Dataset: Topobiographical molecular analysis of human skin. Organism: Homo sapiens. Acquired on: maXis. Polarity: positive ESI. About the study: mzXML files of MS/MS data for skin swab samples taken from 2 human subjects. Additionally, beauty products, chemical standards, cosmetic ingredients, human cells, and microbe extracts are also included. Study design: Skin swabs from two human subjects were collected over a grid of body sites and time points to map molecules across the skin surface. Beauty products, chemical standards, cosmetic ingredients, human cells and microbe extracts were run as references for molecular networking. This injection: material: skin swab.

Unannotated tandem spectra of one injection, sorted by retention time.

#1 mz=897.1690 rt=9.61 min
115.111 230
117.091 287
122.082 123
135.005 128
167.111 128
173.151 471
174.165 118
175.128 184
231.193 174
239.142 123
243.143 133
253.184 138
273.158 128
275.199 159
283.191 138
291.215 123
301.179 169
307.263 154
337.097 205
393.208 118
457.378 128
585.450 441
586.449 241
613.456 149
878.605 133
885.928 123
888.670 128
893.639 215
893.667 149
893.686 272
893.747 164
894.153 297
894.558 164
894.696 548
894.761 184
897.177 999

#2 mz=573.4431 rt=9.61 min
97.082 42
131.084 42
135.117 56
143.087 40
145.097 38
149.051 42
149.100 36
151.119 40
152.074 49
215.176 49
229.200 44
231.179 36
233.145 49
233.194 38
235.132 36
259.093 38
261.110 195
261.146 93
262.104 44
269.235 40
279.230 45
325.942 40
327.257 40
333.088 45
337.106 311
338.109 151
355.324 51
365.132 229
366.135 51
380.772 40
383.383 44
419.215 44
570.930 49
571.392 55
571.440 64
573.450 999

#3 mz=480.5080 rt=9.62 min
97.099 53
100.076 53
102.093 50
107.964 46
112.089 81
116.108 55
121.067 50
133.092 46
141.110 101
145.032 57
179.143 50
183.208 62
223.059 46
228.223 53
256.261 91
309.119 46
337.097 55
346.797 48
366.142 46
412.784 55
435.367 38
464.494 57
465.381 53
477.305 57
480.514 999

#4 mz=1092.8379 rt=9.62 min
96.091 41
111.075 38
111.117 41
127.148 41
134.103 36
152.076 43
175.153 43
189.151 45
198.120 38
213.130 38
217.119 38
217.155 36
237.142 39
274.184 38
281.221 41
309.278 999
310.282 226
311.252 39
311.289 77
336.293 36
354.312 36
363.305 36
365.142 50
366.136 39
389.315 36
491.307 36
513.318 41
685.539 39
723.585 36
730.672 38
782.518 39
785.547 36
968.694 38
1089.816 55
1090.863 45
1092.847 440

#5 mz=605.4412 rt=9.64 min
107.962 57
115.111 52
199.035 64
214.153 59
243.174 64
261.109 298
262.256 151
263.256 76
267.157 113
289.196 54
291.155 71
309.272 66
313.243 68
319.186 104
337.105 80
365.133 999
366.137 250
367.136 78
405.309 61
406.337 59
418.290 59
422.787 54
429.288 54
430.054 57
565.464 54
590.547 139
591.561 73
598.455 68
599.101 73
599.766 109
600.108 59
602.461 61
602.973 66
603.098 54
603.466 203
603.791 61

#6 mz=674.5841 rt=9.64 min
99.043 179
105.033 137
119.086 94
150.128 94
251.207 102
281.242 137
283.157 98
283.258 269
287.145 102
307.261 517
308.265 107
309.278 248
310.279 154
315.834 102
325.303 137
331.163 98
337.101 721
343.150 141
361.231 128
363.213 98
365.134 999
366.138 132
377.228 222
377.321 98
378.222 98
391.238 179
395.297 111
398.968 98
588.462 124
592.438 102
639.552 260
640.541 132
658.516 107
671.564 128
672.504 111
672.579 102

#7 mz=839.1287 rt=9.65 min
101.057 88
117.087 143
139.117 92
173.146 180
227.197 507
228.202 235
309.279 143
310.279 283
311.289 121
325.263 92
325.299 114
337.104 107
347.299 92
365.136 184
380.219 92
430.936 99
529.374 107
603.424 136
662.611 253
663.599 132
680.609 264
681.622 114
782.520 99
819.634 114
834.715 217
835.563 165
835.609 173
835.709 330
836.127 151
836.506 95
836.568 158
836.639 158
836.712 305
837.582 147
837.627 250
839.132 999

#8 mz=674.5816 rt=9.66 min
105.029 94
109.114 98
163.076 233
179.105 94
187.146 98
193.115 98
268.256 113
269.249 98
271.270 105
283.261 154
307.263 507
308.254 210
309.277 105
314.690 94
315.122 120
316.125 94
326.318 105
331.224 98
337.101 383
343.151 113
361.236 270
365.133 999
377.320 128
395.366 105
405.315 98
457.346 139
458.360 150
459.367 98
591.006 105
639.548 199
640.530 135
641.565 116
642.573 101
671.496 113
672.459 120
672.573 101

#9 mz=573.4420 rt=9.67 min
121.140 152
126.094 131
135.152 186
181.177 131
182.182 145
185.212 158
209.186 158
241.246 138
261.190 407
261.226 613
262.186 152
262.234 179
263.317 96
280.330 138
281.339 255
283.167 138
289.262 262
295.307 145
297.323 165
299.349 620
300.362 179
311.371 131
323.397 131
337.213 999
349.299 131
355.342 158
362.390 152
365.250 510
366.252 138
570.600 158
571.599 145

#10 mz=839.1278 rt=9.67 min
115.145 304
117.128 408
149.178 217
155.175 226
173.210 209
175.192 356
217.238 217
227.270 999
231.268 408
234.252 226
261.269 209
261.295 269
275.943 209
297.361 243
309.373 686
310.379 321
314.364 217
337.208 374
371.354 356
395.374 226
493.537 200
493.594 226
549.652 269
555.532 217
662.814 217
663.834 226
664.824 261
679.174 209
680.827 365
835.969 539
836.835 235
836.906 226
836.981 460
837.387 313

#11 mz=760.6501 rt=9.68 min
97.130 92
137.149 100
165.216 92
174.209 107
177.166 168
195.199 96
213.143 96
231.261 96
249.230 122
283.264 126
283.352 543
307.356 390
308.364 126
309.376 999
310.381 149
323.361 210
324.367 100
337.205 157
338.219 92
365.251 788
366.257 184
441.486 103
447.481 96
453.419 92
501.436 145
501.600 92
532.194 100
590.614 126
595.666 96
703.776 92
743.860 100
757.811 210
758.274 96
758.814 390

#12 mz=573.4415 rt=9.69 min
119.157 123
133.075 90
145.189 78
177.220 78
215.250 78
221.273 78
259.247 82
261.276 430
261.313 106
262.272 135
262.321 98
294.096 82
312.706 94
337.318 999
338.324 139
339.321 70
365.367 475
366.374 254
517.674 78
535.754 94
535.817 135
536.238 86
537.800 156
538.837 78
553.772 61
566.197 102
570.785 86
571.791 70

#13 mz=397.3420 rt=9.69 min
129.147 575
186.227 757
196.251 999
215.096 575
232.170 605
243.130 605
261.273 484
337.327 605

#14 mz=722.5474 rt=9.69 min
233.226 217
239.275 330
297.362 243
337.315 330
365.366 313
367.375 252
381.348 999
382.348 382
453.672 226
482.174 226
561.748 261
657.830 269
714.445 217
716.949 347
719.060 269
719.778 269
719.947 504
719.995 530
720.082 547
720.340 321
720.665 234
720.940 234
721.002 434

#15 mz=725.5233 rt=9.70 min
116.153 105
261.272 92
269.889 113
337.315 132
365.367 192
366.372 90
381.348 150
382.353 92
415.494 90
417.497 76
443.517 76
485.701 71
686.876 76
692.044 97
716.974 84
720.381 66
721.779 69
722.095 79
722.788 190
723.012 699
723.508 999
723.784 127

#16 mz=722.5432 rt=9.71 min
337.310 361
365.370 302
381.348 747
382.360 411
659.868 319
685.874 294
714.485 344
714.987 344
715.500 369
716.961 269
719.009 269
719.069 478
719.989 999
720.072 739
720.339 302
720.491 319
720.665 344
720.965 529
721.010 302

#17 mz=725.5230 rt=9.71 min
115.143 108
233.223 94
337.319 94
357.007 72
365.366 80
381.353 257
382.361 72
482.673 80
659.875 80
706.047 94
714.492 163
714.994 100
721.776 86
721.987 136
722.089 119
722.312 86
722.486 102
722.789 338
723.010 802
723.509 999
723.783 183
723.926 100
724.018 935

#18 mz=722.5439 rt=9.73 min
117.127 153
173.208 656
174.207 117
175.185 149
207.197 149
214.224 128
231.267 237
233.245 182
269.803 117
283.352 999
284.354 350
307.359 222
337.216 292
343.331 128
361.357 139
365.257 153
381.229 394
503.518 139
659.674 171
714.268 376
718.840 171
719.753 273
719.854 237
720.438 182
720.773 149
720.862 569

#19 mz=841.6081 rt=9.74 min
115.079 47
115.112 156
117.089 128
173.154 248
175.129 68
207.135 55
227.194 101
228.202 144
231.192 104
233.171 68
269.241 73
269.710 95
289.234 66
290.246 45
313.299 49
327.217 49
337.101 66
365.133 125
366.138 69
465.328 59
480.381 52
543.412 73
680.625 55
776.549 50
830.105 76
838.271 49
838.637 971
838.752 82
839.136 999
839.236 49
839.639 772
839.871 45
839.946 66
841.614 829

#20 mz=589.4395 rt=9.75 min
109.065 73
109.101 80
119.086 117
122.099 87
142.111 73
167.103 87
202.996 87
216.934 73
217.049 69
223.897 95
227.166 80
253.136 87
262.252 73
269.251 73
283.262 456
284.267 193
285.282 69
289.137 80
289.170 87
295.206 73
310.312 73
315.997 80
327.361 73
331.232 77
335.876 84
337.105 120
353.073 84
365.129 190
366.133 84
430.759 80
551.471 124
553.470 106
573.521 73
587.461 175
587.543 113
589.440 999

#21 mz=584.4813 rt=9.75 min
111.079 77
123.079 65
125.061 62
135.118 65
139.115 74
145.065 62
149.098 71
149.138 68
150.099 62
151.108 65
167.107 74
203.089 68
209.114 145
221.152 110
222.154 68
226.954 68
233.169 68
239.163 92
249.185 77
263.232 71
267.158 154
268.153 80
283.294 68
309.280 74
337.099 104
366.133 116
389.314 86
451.380 65
549.451 999
550.449 160
551.471 119
562.933 68
568.451 65
569.471 107
582.461 160
582.939 65

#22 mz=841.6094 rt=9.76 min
74.903 31
101.095 36
117.090 80
173.150 237
174.159 32
175.132 56
185.132 47
227.199 82
231.196 97
233.173 73
265.169 38
290.240 34
291.246 44
329.220 35
365.134 34
589.446 49
600.461 40
650.196 31
777.526 31
805.596 34
831.133 42
837.609 32
837.698 36
838.634 999
838.975 55
839.136 758
839.640 726
839.834 47
841.611 702

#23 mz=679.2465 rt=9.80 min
106.039 23
107.086 20
109.062 23
111.079 28
135.003 23
139.073 22
162.117 23
163.075 23
165.092 23
174.144 23
203.169 21
205.129 23
209.121 53
251.160 34
267.161 31
269.712 23
283.264 41
297.172 41
298.738 22
322.902 25
334.741 22
337.104 642
338.107 153
339.106 43
343.227 22
361.236 52
362.232 28
365.134 999
366.140 325
367.140 48
379.247 80
645.501 21
663.459 28
676.608 38
677.530 43
677.606 29

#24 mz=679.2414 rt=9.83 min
115.110 28
173.151 25
233.180 25
283.262 33
337.104 441
338.107 119
361.225 24
361.261 20
365.135 999
366.138 166
367.142 52
368.139 20
677.527 52
677.620 23

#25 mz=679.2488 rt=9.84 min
133.099 21
165.079 25
173.146 25
233.181 31
298.744 23
335.222 23
337.103 540
338.106 186
357.284 32
365.135 999
366.137 269
367.139 27
638.970 25
676.536 21
677.520 21

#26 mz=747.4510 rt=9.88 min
133.080 100
135.001 89
173.145 71
184.888 78
187.135 89
213.969 85
227.197 78
230.936 74
265.068 97
270.977 74
273.183 97
289.204 74
309.281 160
311.290 59
330.306 89
336.894 52
337.103 999
338.106 320
339.101 63
401.912 71
431.225 85
437.366 89
508.916 85
547.414 74
550.871 89
575.989 74
651.753 71
670.756 74
731.589 74
744.552 71
744.663 59
745.513 82

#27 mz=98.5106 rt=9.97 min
88.510 67
89.506 272
90.008 91
96.516 70
98.511 999

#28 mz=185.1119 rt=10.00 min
97.968 923
98.974 86
99.967 80
100.931 129
105.940 80
113.924 80
113.964 355
114.969 106
116.971 120
117.935 83
118.967 73
119.971 129
123.114 73
123.943 80
125.060 149
126.985 73
131.976 146
132.996 80
133.078 76
135.945 143
141.958 999
142.964 80
143.959 193
145.929 339
145.967 76
150.048 80
154.053 93
159.967 299
163.007 96
163.939 153
167.107 80
177.982 83
181.952 269
182.979 90
183.102 106
185.114 637

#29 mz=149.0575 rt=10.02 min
91.031 68
97.966 51
98.960 54
105.031 165
105.070 54
106.034 54
108.960 60
112.955 70
113.063 51
113.964 116
118.938 65
118.960 51
128.951 54
130.966 76
132.074 68
149.058 999
